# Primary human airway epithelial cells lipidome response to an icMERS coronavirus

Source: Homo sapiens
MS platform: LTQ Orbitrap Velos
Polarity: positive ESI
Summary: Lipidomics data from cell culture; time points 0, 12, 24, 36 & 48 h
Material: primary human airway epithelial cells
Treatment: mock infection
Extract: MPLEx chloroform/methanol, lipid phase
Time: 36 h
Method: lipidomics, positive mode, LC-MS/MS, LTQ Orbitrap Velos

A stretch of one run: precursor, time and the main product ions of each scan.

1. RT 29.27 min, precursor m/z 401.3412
[
91.0545	28%
95.0858	34%
107.0858	19%
109.1014	37%
117.0701	23%
121.1015	26%
133.1014	31%
135.1172	22%
147.1171	21%
193.1014	23%
253.2529	35%
275.2374	100%
365.3208	38%
383.3312	90%
]

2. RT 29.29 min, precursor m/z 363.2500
[
99.1286	31%
149.0414	16%
241.1420	4%
247.0432	100%
265.1782	14%
279.2648	8%
303.3427	4%
305.3119	7%
307.1797	12%
317.3292	4%
327.2182	9%
335.3368	4%
345.2566	65%
346.3021	6%
]

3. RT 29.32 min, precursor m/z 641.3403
[
191.0750	6%
193.1046	77%
295.1519	12%
297.1667	10%
313.1414	58%
397.2649	14%
399.2849	36%
401.2199	100%
417.1099	8%
501.2905	32%
503.3114	14%
519.2369	9%
521.3306	46%
623.3719	20%
]

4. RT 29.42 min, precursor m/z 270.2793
[
210.1700	5%
211.2382	4%
214.1460	2%
228.1539	100%
228.7615	6%
234.2453	4%
235.1754	4%
252.1637	26%
253.2064	39%
]

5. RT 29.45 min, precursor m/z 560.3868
[
366.2081	6%
419.3608	100%
459.2709	6%
475.2255	8%
484.4447	5%
500.4602	9%
502.3852	17%
516.4749	6%
524.5376	9%
525.5036	11%
528.3676	7%
541.5094	13%
542.4076	55%
543.3172	27%
]

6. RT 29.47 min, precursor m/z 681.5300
[
561.5876	2%
594.4473	100%
595.4091	3%
596.3827	2%
621.5319	4%
623.4288	3%
662.7493	2%
663.4666	13%
664.4673	4%
672.9706	9%
673.6440	4%
]

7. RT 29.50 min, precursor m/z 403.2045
[
217.1249	4%
253.2459	3%
255.2362	3%
283.2782	10%
291.1617	3%
329.1867	11%
343.2310	4%
347.1726	100%
357.3681	3%
366.3873	4%
367.4315	4%
384.3994	25%
385.3667	49%
386.2814	7%
]

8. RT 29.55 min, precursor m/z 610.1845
[
149.0451	15%
167.0556	6%
221.0845	25%
225.0434	3%
239.0953	19%
281.0515	11%
285.0100	27%
299.0621	24%
344.9771	5%
355.0704	100%
400.9849	10%
415.0365	11%
418.9956	9%
489.0569	2%
]

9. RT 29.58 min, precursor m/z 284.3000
[
83.1076	4%
95.1061	6%
166.1559	5%
200.0457	8%
210.1176	6%
224.1177	19%
226.2230	6%
227.1303	7%
228.2496	9%
242.0887	12%
248.1743	15%
249.1783	12%
266.2445	100%
267.1122	19%
]

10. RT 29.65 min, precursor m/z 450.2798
[
117.1196	3%
207.0999	100%
207.9925	3%
221.1134	2%
295.3059	3%
311.2357	2%
337.2237	5%
365.2792	2%
390.3246	3%
415.1933	47%
431.4362	6%
432.3908	25%
433.3027	21%
]

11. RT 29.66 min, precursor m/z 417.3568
[
119.1150	6%
131.0494	12%
149.0853	19%
167.0899	85%
209.1645	7%
269.3100	7%
293.2984	7%
297.2691	9%
307.3239	9%
359.4406	6%
361.2821	100%
381.3988	33%
398.6940	11%
399.4105	86%
]

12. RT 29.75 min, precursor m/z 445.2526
[
105.0000	21%
117.0026	17%
205.0610	16%
207.0670	17%
219.0905	19%
233.1084	16%
309.1406	18%
323.1685	33%
325.1693	25%
341.2654	29%
349.1813	22%
367.2079	22%
427.2926	100%
429.0351	53%
]

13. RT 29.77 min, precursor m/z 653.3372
[
367.2705	5%
385.2082	3%
447.1862	7%
533.3621	7%
541.2437	3%
593.4111	4%
594.5592	7%
595.5607	6%
597.3356	100%
598.3538	6%
621.3536	5%
634.6474	4%
635.4703	18%
636.4965	4%
]

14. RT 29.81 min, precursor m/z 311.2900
[
105.0809	12%
123.0980	9%
143.0683	9%
151.1791	9%
167.0973	18%
181.1694	9%
205.1491	16%
207.1339	26%
219.2776	10%
233.1690	66%
255.2845	11%
269.2229	8%
275.3102	29%
293.2842	100%
]

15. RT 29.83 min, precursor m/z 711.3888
[
367.3387	41%
368.3425	21%
590.7131	10%
591.5658	17%
613.6737	28%
637.4493	13%
651.3359	28%
652.4606	14%
653.4229	66%
667.4630	9%
692.5935	27%
693.5077	100%
694.3878	22%
703.0203	10%
]

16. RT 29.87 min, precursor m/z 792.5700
[
508.0377	2%
605.4941	14%
606.6047	17%
607.5984	100%
608.9557	3%
637.4506	3%
707.5477	8%
732.5262	5%
733.6299	7%
734.6240	2%
748.6669	3%
757.5953	2%
774.5122	21%
775.4835	5%
]

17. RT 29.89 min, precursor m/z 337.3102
[
91.0544	48%
95.0857	100%
97.1013	52%
105.0336	32%
105.0696	19%
109.1012	89%
111.1170	32%
121.1010	29%
123.1169	69%
135.1170	24%
137.1324	34%
151.1482	26%
165.1639	18%
319.2982	26%
]

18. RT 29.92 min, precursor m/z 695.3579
[
102.1279	100%
184.0734	13%
365.2455	2%
387.1794	2%
575.5005	3%
597.4857	3%
637.3416	2%
695.3486	62%
]

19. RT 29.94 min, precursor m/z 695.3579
[
387.1682	62%
571.6105	15%
573.3422	12%
575.4398	26%
594.4884	18%
597.5829	43%
610.3118	17%
635.5153	52%
637.4297	66%
639.4297	11%
659.3075	15%
676.6506	27%
677.4833	100%
678.4059	11%
]

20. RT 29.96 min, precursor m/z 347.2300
[
109.0862	6%
149.1419	7%
151.1671	5%
254.2025	28%
255.2798	33%
256.3211	7%
263.3045	9%
273.2242	5%
291.2990	6%
310.3692	11%
311.3786	15%
312.2788	18%
329.3279	100%
330.1538	7%
]

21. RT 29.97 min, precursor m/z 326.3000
[
281.3073	28%
298.2924	100%
298.8987	5%
308.3198	15%
309.3386	3%
]

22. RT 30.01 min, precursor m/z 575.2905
[
277.2040	10%
439.2780	17%
453.3699	8%
455.2508	23%
457.2322	9%
469.2794	19%
471.2897	21%
501.2949	8%
515.3907	10%
517.3678	13%
539.6953	7%
556.4674	26%
557.4465	100%
558.4805	18%
]

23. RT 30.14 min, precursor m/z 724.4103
[
599.6757	23%
603.6920	11%
604.5276	8%
609.6171	24%
625.6176	100%
626.6154	60%
637.4538	13%
639.4679	23%
666.4410	11%
681.6006	17%
688.6125	9%
705.6593	22%
706.5624	47%
707.5370	25%
]

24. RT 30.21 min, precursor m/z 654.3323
[
91.0545	5%
105.0339	2%
105.0703	2%
117.0701	7%
193.1013	13%
223.1128	2%
347.2264	100%
365.2360	10%
543.1906	5%
599.2520	3%
638.3099	30%
654.3320	9%
]

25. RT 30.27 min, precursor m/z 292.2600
[
131.1652	12%
138.0630	10%
151.1551	14%
165.1630	11%
167.0278	6%
204.1880	10%
232.0376	6%
250.2412	10%
256.1971	10%
264.2963	9%
273.2957	12%
274.2142	85%
275.1575	78%
292.2620	100%
]

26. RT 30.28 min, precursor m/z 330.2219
[
95.0857	5%
97.1012	3%
109.1011	4%
210.0994	4%
268.3002	4%
282.3160	8%
294.3158	11%
312.3265	100%
330.2223	14%
]

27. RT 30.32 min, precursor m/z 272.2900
[
271.1676	1%
271.1947	1%
271.2077	1%
271.2357	1%
271.2830	100%
272.0627	18%
272.1100	1%
272.1457	1%
272.2068	2%
272.2321	3%
272.2858	100%
]

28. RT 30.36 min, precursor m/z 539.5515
[
270.2585	100%
271.1154	3%
283.1511	4%
295.1589	8%
345.1829	4%
479.3452	6%
480.2504	3%
481.2930	6%
503.3342	20%
505.3426	4%
506.1208	12%
521.3444	35%
522.1964	52%
523.1544	9%
]

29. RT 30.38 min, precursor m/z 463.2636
[
117.0152	35%
193.0768	27%
255.1205	35%
269.1404	100%
271.1377	14%
297.1534	22%
385.2189	30%
403.2209	13%
405.3138	11%
407.2079	36%
435.3612	11%
444.4181	22%
445.4467	63%
446.2271	16%
]

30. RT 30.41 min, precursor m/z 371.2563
[
245.1835	11%
259.1730	27%
268.3296	9%
283.2524	12%
310.3144	13%
311.3203	17%
315.2722	14%
328.3774	12%
329.2090	9%
335.2932	12%
342.3643	9%
353.2989	100%
354.3382	11%
355.1155	33%
]

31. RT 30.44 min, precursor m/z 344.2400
[
223.1178	5%
224.2445	8%
270.2445	6%
283.3152	7%
285.2156	4%
286.1743	6%
288.2350	6%
299.1603	8%
300.3276	5%
308.2783	9%
309.2596	7%
316.2163	5%
326.2752	100%
327.1791	53%
]

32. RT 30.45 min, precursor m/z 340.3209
[
95.0857	5%
97.1013	5%
105.0337	3%
109.1013	5%
111.1167	3%
123.1172	3%
280.2645	3%
280.3013	2%
281.2836	3%
298.3109	100%
322.3104	10%
340.3249	67%
]

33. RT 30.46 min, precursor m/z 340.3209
[
242.2845	6%
244.2233	3%
248.2271	3%
280.3217	12%
281.2735	13%
282.3388	8%
284.2827	5%
294.3344	3%
296.2751	3%
298.3048	100%
310.3637	3%
312.3229	27%
322.3023	98%
323.2844	16%
]

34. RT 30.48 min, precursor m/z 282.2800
[
97.1345	4%
109.1396	5%
124.8593	5%
137.1376	3%
156.1444	5%
177.1966	3%
184.2373	6%
198.2436	7%
212.2103	8%
240.2955	6%
247.2812	45%
252.2478	8%
264.3012	26%
265.2656	100%
]

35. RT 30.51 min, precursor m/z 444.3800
[
180.1302	15%
311.3259	6%
318.2117	8%
324.3277	6%
325.3607	9%
347.4236	9%
383.3963	7%
384.3371	16%
385.2858	8%
386.4151	13%
387.3947	6%
388.3313	19%
426.4152	100%
427.3640	28%
]

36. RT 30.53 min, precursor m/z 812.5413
[
184.0398	10%
207.9681	72%
454.3203	5%
605.6427	90%
627.6462	44%
645.7261	7%
714.6802	38%
725.6273	100%
727.1805	4%
752.5132	4%
753.7275	8%
754.5935	4%
794.6643	8%
812.5519	35%
]

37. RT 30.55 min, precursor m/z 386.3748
[
131.0739	8%
217.0562	4%
256.2496	4%
268.2975	11%
281.1812	5%
282.3030	9%
308.3408	4%
312.2705	7%
325.3642	17%
326.3442	7%
328.2456	10%
344.2423	6%
368.3932	100%
369.2895	35%
]

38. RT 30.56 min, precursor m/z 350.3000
[
179.1138	4%
266.2539	5%
290.2551	7%
291.3213	4%
292.2634	5%
304.3488	5%
305.3450	3%
307.1717	4%
308.3292	5%
314.3176	7%
315.2600	7%
322.2780	5%
332.2838	61%
333.2911	100%
]

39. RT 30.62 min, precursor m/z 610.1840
[
149.0450	17%
167.0555	6%
221.0844	23%
225.0426	2%
239.0949	18%
281.0513	10%
285.0098	28%
299.0619	23%
344.9765	5%
355.0701	100%
400.9849	9%
415.0366	9%
418.9954	9%
489.0570	3%
]

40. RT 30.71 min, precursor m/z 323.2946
[
95.0857	63%
97.1013	32%
109.1013	97%
111.1170	27%
113.0599	74%
123.0806	30%
123.1169	100%
127.0755	26%
137.1325	68%
151.1483	60%
155.1068	39%
165.1640	28%
305.2841	48%
323.2920	73%
]

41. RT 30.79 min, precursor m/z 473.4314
[
237.1289	11%
279.2070	17%
335.3146	11%
351.2152	9%
353.1562	19%
382.3103	15%
385.2863	9%
399.1686	8%
413.2512	20%
417.2510	41%
427.4841	9%
437.3781	11%
455.3712	100%
456.3791	33%
]

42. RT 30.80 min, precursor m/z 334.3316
[
109.1352	6%
123.1251	8%
163.0959	6%
204.1922	6%
208.2083	6%
210.2000	5%
238.2827	7%
250.3023	9%
252.3043	12%
278.2994	11%
298.3294	6%
316.2934	47%
317.2955	100%
318.1228	5%
]

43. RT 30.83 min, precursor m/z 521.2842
[
117.0564	28%
193.1086	60%
207.1539	18%
209.1234	15%
221.2372	20%
223.1105	72%
297.1942	18%
313.1259	32%
315.1860	33%
323.2366	20%
399.2558	24%
401.2976	62%
461.4500	65%
503.4551	100%
]

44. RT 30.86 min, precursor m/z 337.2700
[
95.0726	7%
97.1108	7%
109.1305	7%
123.0260	10%
137.0768	7%
225.2646	10%
259.2108	9%
277.2037	6%
281.2512	6%
301.2650	27%
307.2750	40%
309.3280	7%
319.2637	100%
320.3196	12%
]

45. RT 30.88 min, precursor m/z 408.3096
[
136.0322	17%
220.2352	13%
221.1769	38%
222.1671	13%
249.2092	16%
250.2002	29%
266.2191	17%
273.2773	10%
347.3097	13%
348.2571	33%
362.3599	27%
389.3910	31%
390.3650	100%
391.2721	27%
]

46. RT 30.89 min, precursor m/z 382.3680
[
340.3493	3%
354.4265	100%
364.3241	35%
365.2389	5%
382.3630	71%
]

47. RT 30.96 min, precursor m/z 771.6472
[
105.0334	7%
106.9052	3%
117.0701	11%
123.0423	3%
125.0004	3%
131.0865	4%
184.0734	100%
185.0771	12%
193.1010	10%
270.8620	3%
463.3458	4%
487.2151	6%
599.5014	4%
630.5600	3%
]

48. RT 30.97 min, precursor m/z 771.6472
[
184.0302	14%
455.2220	10%
599.5071	11%
630.7271	33%
651.3815	7%
657.5756	11%
673.6874	13%
686.7366	18%
711.6735	14%
712.6223	13%
735.4792	14%
736.3601	9%
753.5133	100%
754.5627	32%
]

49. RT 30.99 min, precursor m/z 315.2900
[
75.0970	3%
117.0563	100%
121.0427	3%
135.0363	3%
193.0471	20%
195.0887	7%
203.1459	3%
231.2343	3%
237.1597	3%
241.2346	5%
259.1214	5%
296.3298	3%
297.1776	33%
298.1509	6%
]

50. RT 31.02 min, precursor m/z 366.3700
[
170.2168	10%
184.1722	15%
212.2427	46%
226.2697	66%
240.2890	75%
254.2935	85%
268.3067	100%
282.3174	92%
296.3324	91%
306.3483	5%
310.3562	93%
324.4045	15%
348.3564	59%
349.3423	12%
]

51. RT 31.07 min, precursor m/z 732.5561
[
184.0795	100%
415.4010	3%
416.3368	3%
418.3088	16%
591.6724	3%
672.5533	3%
696.3203	2%
697.5988	2%
713.8945	4%
714.5631	11%
715.5183	8%
]

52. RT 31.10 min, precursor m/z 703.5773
[
184.0343	100%
339.3528	2%
340.3315	3%
364.3029	9%
365.2693	7%
605.6428	3%
641.6560	2%
667.6136	5%
668.6416	2%
685.5721	36%
686.5043	7%
]

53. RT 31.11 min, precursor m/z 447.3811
[
249.1488	35%
253.1246	11%
289.1755	21%
307.2828	11%
309.1439	14%
325.2284	26%
351.3447	11%
369.2472	28%
387.3315	12%
391.3132	12%
411.3354	11%
429.3626	100%
430.4197	17%
431.1610	16%
]

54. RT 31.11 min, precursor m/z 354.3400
[
103.0968	4%
175.1832	3%
291.3459	4%
294.3173	4%
295.3514	2%
318.3210	3%
319.3148	13%
336.3394	100%
337.3012	24%
]

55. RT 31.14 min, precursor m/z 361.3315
[
85.0780	6%
89.0210	9%
97.0423	6%
101.0210	16%
115.0496	6%
119.0221	42%
137.0388	100%
225.1999	14%
269.2880	14%
287.1674	20%
313.2794	73%
325.2308	13%
343.2920	55%
344.2592	6%
]

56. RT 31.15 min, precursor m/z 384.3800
[
326.3424	2%
355.4294	11%
356.3608	7%
366.3589	100%
367.2802	7%
]

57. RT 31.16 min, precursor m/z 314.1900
[
196.2335	4%
210.1983	4%
217.2008	2%
218.2233	4%
236.2465	4%
257.2985	4%
258.2661	3%
267.3151	16%
279.2216	2%
283.3046	31%
284.3066	5%
296.2813	100%
297.1323	14%
311.2209	2%
]

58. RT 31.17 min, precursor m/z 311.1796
[
137.1670	6%
167.0593	11%
181.1742	17%
191.2014	6%
193.1560	9%
195.2118	6%
205.0959	27%
207.0984	25%
219.0690	13%
233.1185	100%
253.3130	15%
255.2575	7%
275.2455	13%
293.3324	70%
]

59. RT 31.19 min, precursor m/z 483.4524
[
225.1413	19%
226.2302	13%
227.1822	12%
255.1277	14%
355.3347	10%
363.2234	21%
409.1514	14%
423.3047	18%
425.3211	9%
427.2807	14%
437.4608	10%
447.3955	12%
465.3452	100%
466.3157	33%
]

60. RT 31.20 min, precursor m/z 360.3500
[
97.0906	13%
99.1249	7%
115.0665	68%
191.1341	10%
235.2307	6%
256.2075	5%
300.2564	5%
304.2354	8%
314.2478	16%
315.2433	6%
325.3186	5%
332.3372	7%
342.2759	100%
343.3055	44%
]
